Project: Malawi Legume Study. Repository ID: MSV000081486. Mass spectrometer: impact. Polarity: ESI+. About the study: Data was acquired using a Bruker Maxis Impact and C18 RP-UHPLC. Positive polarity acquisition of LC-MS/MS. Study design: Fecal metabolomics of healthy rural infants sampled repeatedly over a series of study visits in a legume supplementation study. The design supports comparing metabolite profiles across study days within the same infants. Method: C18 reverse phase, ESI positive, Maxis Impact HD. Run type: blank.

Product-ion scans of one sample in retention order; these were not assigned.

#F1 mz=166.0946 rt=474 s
- top [60-100%]: 124.086, 166.097
- mid [5-25%]: 84.045, 125.087
- low [0-5%]: 83.063, 85.043, 107.060, 125.067, 126.077, 148.086

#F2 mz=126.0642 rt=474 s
- top [60-100%]: 126.066
- mid [5-25%]: 84.963, 85.078, 124.086

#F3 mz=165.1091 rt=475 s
- top [60-100%]: 124.087
- high [25-60%]: 165.111
- mid [5-25%]: 84.044, 107.059, 125.040, 125.089, 148.082
- low [0-5%]: 80.947, 123.086

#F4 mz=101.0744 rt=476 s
- top [60-100%]: 101.071
- mid [5-25%]: 83.089

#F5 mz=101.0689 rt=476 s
- top [60-100%]: 101.070
- mid [5-25%]: 83.085

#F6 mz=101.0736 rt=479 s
- top [60-100%]: 101.070
- mid [5-25%]: 83.081

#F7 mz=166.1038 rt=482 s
- top [60-100%]: 124.087
- mid [5-25%]: 84.043, 125.088, 148.085, 149.073, 149.098, 150.065
- low [0-5%]: 107.063, 123.092, 140.126

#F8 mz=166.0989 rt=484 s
- top [60-100%]: 124.087, 166.098
- mid [5-25%]: 84.042, 125.092
- low [0-5%]: 107.056

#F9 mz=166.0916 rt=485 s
- top [60-100%]: 124.087
- high [25-60%]: 125.071
- mid [5-25%]: 127.051, 148.085, 149.072
- low [0-5%]: 84.045, 109.075, 119.062, 120.077

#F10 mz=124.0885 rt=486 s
- top [60-100%]: 124.087
- low [0-5%]: 83.063, 107.060

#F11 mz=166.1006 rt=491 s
- top [60-100%]: 124.087, 166.098
- mid [5-25%]: 125.073, 148.085
- low [0-5%]: 83.059, 84.043, 107.059, 126.123

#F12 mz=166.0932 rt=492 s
- top [60-100%]: 124.086
- mid [5-25%]: 84.043, 125.071, 148.089
- low [0-5%]: 149.085
